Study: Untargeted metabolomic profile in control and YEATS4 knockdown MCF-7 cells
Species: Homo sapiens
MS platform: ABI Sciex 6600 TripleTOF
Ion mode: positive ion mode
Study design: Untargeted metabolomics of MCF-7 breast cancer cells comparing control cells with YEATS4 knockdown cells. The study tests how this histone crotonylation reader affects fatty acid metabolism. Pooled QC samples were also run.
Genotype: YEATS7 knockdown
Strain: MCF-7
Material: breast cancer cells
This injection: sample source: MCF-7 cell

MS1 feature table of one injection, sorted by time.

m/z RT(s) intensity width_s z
991.521 483 4.6e3 3 1
991.273 483 4.5e3 3 -
892.328 483 2.8e3 4 1
870.351 483 2.4e3 4 -
282.050 483 2.1e3 8 -
1002.164 483 1.7e3 5 -
238.189 483 1.3e3 3 -
340.041 484 9.1e3 16 -
205.161 484 5.7e3 8 -
427.124 484 4.3e3 8 -
835.473 484 3.3e3 3 -
1037.798 484 2.8e3 3 -
1002.372 484 2.3e3 3 -
474.075 484 1.9e3 4 -
839.140 484 1.6e3 3 -
900.163 484 1.5e3 4 -
328.224 484 1.4e3 84 -
258.671 485 3.3e3 8 -
612.155 485 2.1e3 9 -
851.301 485 2.0e3 3 -
341.040 485 1.9e3 4 -
1002.574 485 1.7e3 4 -
204.162 485 1.4e3 16 -
351.252 485 3.2e3 4 -
240.179 485 3.2e3 5 -
306.229 485 2.7e3 6 1
369.263 485 2.5e3 4 1
529.047 485 2.3e3 3 -
334.225 485 2.1e3 4 -
795.472 485 1.8e3 8 1
241.916 485 1.6e3 4 -
835.311 485 1.5e3 3 3
1057.090 486 4.9e3 4 1
1057.574 486 3.9e3 6 2
1002.771 486 3.6e3 4 -
245.065 486 2.2e3 27 -
233.644 486 2.0e3 4 -
712.390 486 1.9e3 3 3
676.050 486 1.4e3 3 3
834.139 486 2.3e3 3 -
